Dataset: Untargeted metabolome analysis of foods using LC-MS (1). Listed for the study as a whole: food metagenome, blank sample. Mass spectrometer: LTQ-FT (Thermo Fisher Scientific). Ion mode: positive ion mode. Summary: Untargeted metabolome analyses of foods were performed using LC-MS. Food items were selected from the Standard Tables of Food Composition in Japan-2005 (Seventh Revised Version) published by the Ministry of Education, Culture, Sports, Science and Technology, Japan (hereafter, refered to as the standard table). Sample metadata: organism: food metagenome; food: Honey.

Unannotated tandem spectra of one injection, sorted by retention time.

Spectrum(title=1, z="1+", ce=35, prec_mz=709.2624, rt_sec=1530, x=[205.021, 367.141, 382.188, 529.194, 544.081, 547.023, 637.204, 649.382, 654.989, 673.058, 681.198, 685.211, 690.137, 691.015], RelativeIntensity=[8, 100, 8, 8, 8, 22, 13, 9, 9, 23, 15, 8, 10, 41])

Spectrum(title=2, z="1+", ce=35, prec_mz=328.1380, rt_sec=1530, x=[310.163], RelativeIntensity=[100])

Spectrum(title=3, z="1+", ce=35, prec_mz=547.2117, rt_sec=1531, x=[204.895, 367.146, 382.246, 385.103, 414.429, 427.108, 439.029, 457.057, 462.736, 485.470, 512.328, 520.769, 529.373, 534.805], RelativeIntensity=[24, 100, 40, 15, 11, 26, 14, 33, 8, 6, 6, 14, 50, 31])

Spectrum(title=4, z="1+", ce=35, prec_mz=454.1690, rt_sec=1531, x=[166.084, 288.857, 327.893, 436.355], RelativeIntensity=[100, 9, 6, 5])

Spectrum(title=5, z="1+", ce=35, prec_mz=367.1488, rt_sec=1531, x=[188.043, 189.070, 204.992, 206.050, 229.286, 230.201, 247.027, 248.126, 272.128, 314.169, 332.194, 349.237, 350.180, 351.205], RelativeIntensity=[17, 23, 62, 100, 10, 18, 21, 42, 9, 8, 26, 9, 57, 21])

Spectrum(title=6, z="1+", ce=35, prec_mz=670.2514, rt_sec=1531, x=[310.214, 325.081, 328.370, 437.118, 471.291, 486.931, 504.363, 507.681, 508.343, 579.961, 605.869, 616.117, 619.655, 652.237], RelativeIntensity=[7, 100, 14, 7, 10, 10, 9, 62, 31, 9, 11, 9, 13, 18])

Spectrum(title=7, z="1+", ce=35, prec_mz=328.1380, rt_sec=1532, x=[310.138], RelativeIntensity=[100])

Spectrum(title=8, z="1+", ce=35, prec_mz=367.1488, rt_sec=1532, x=[187.980, 188.942, 205.044, 206.089, 229.119, 230.123, 247.059, 248.091, 272.266, 332.275, 333.212, 349.289, 350.260, 351.257], RelativeIntensity=[18, 21, 60, 100, 11, 13, 7, 35, 10, 22, 5, 7, 58, 20])

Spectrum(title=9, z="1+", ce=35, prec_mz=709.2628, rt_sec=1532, x=[205.106, 367.256, 374.083, 484.479, 529.121, 628.867, 655.018, 672.886, 677.538, 691.292], RelativeIntensity=[6, 100, 10, 6, 6, 5, 11, 14, 14, 8])

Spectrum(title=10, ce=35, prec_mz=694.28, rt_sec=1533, x=[313.287, 328.145, 367.022, 527.948, 530.447, 531.186, 532.081, 630.761, 633.046, 648.058, 658.225, 663.345, 667.729, 676.184], RelativeIntensity=[10, 17, 42, 12, 11, 15, 20, 24, 14, 15, 32, 15, 12, 100])

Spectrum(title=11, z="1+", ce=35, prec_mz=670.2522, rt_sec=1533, x=[288.773, 292.301, 324.961, 328.127, 360.281, 476.939, 486.390, 507.995, 610.393, 617.088, 649.596, 651.983, 652.595, 661.816], RelativeIntensity=[35, 10, 100, 18, 6, 5, 11, 97, 9, 10, 26, 29, 35, 6])

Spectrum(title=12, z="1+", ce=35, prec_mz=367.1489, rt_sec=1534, x=[188.068, 189.019, 205.003, 206.106, 229.110, 230.165, 247.061, 248.078, 272.181, 277.087, 314.160, 332.193, 350.095, 351.219], RelativeIntensity=[17, 21, 50, 100, 6, 10, 12, 34, 9, 8, 6, 25, 51, 14])

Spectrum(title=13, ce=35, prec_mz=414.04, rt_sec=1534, x=[249.064, 294.126, 324.038, 396.043, 405.275], RelativeIntensity=[8, 7, 100, 22, 5])

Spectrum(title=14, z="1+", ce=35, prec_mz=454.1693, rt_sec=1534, x=[166.067, 328.010, 436.003], RelativeIntensity=[100, 5, 7])

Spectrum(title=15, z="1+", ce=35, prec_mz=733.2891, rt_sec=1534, x=[349.239, 367.119], RelativeIntensity=[8, 100])

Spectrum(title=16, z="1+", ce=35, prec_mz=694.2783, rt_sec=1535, x=[267.036, 327.851, 452.200, 472.135, 510.550, 532.292, 595.643, 613.998, 630.595, 639.985, 666.751, 675.786, 676.460, 681.830], RelativeIntensity=[69, 9, 17, 5, 20, 46, 17, 19, 19, 37, 53, 100, 15, 79])

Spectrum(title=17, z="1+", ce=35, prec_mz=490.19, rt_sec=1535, x=[310.157, 454.200, 472.267], RelativeIntensity=[4, 4, 100])

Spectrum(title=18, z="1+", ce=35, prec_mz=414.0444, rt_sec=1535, x=[249.058, 294.122, 324.051, 396.111], RelativeIntensity=[10, 13, 100, 17])

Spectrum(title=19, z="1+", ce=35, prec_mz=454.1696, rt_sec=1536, x=[165.977, 288.944, 435.818], RelativeIntensity=[100, 5, 6])

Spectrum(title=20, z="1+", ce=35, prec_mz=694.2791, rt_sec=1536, x=[310.334, 328.081, 349.043, 365.940, 367.282, 368.053, 511.266, 514.020, 630.695, 638.069, 658.484, 666.458, 676.103, 676.791], RelativeIntensity=[40, 25, 22, 13, 16, 18, 13, 100, 15, 33, 13, 12, 99, 17])

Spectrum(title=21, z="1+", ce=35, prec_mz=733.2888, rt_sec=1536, x=[331.051, 349.129, 367.162], RelativeIntensity=[4, 4, 100])

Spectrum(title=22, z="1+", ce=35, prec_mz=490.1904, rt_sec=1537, x=[472.253], RelativeIntensity=[100])

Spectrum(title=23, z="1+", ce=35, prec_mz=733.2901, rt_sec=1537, x=[331.198, 332.229, 367.213], RelativeIntensity=[5, 4, 100])

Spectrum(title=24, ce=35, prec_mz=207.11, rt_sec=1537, x=[89.004, 132.942, 145.034, 149.012, 151.040, 161.008, 165.919, 170.941, 178.946, 188.943, 190.029, 192.863], RelativeIntensity=[8, 28, 23, 10, 100, 9, 8, 13, 18, 61, 6, 5])

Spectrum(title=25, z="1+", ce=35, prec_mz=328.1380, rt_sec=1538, x=[310.113, 312.165], RelativeIntensity=[9, 100])

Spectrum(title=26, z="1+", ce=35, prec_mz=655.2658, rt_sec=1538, x=[205.170, 246.938, 331.253, 349.229, 367.173, 493.355, 565.193, 573.683, 619.275, 637.242], RelativeIntensity=[8, 6, 7, 8, 100, 9, 6, 11, 14, 18])

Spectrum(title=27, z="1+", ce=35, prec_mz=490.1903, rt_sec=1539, x=[310.212, 472.238], RelativeIntensity=[4, 100])

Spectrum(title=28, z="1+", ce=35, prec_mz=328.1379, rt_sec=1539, x=[310.159, 312.145], RelativeIntensity=[8, 100])

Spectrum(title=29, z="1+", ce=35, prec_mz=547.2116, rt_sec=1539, x=[275.168, 329.230, 335.770, 347.075, 365.107, 367.265, 368.137, 374.222, 382.396, 386.107, 456.820, 530.138, 531.665, 534.975], RelativeIntensity=[13, 17, 12, 12, 36, 36, 69, 12, 16, 66, 33, 100, 20, 45])

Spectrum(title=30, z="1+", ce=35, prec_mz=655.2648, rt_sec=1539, x=[205.121, 247.051, 367.193, 493.178, 619.615, 637.141], RelativeIntensity=[9, 6, 100, 10, 4, 6])
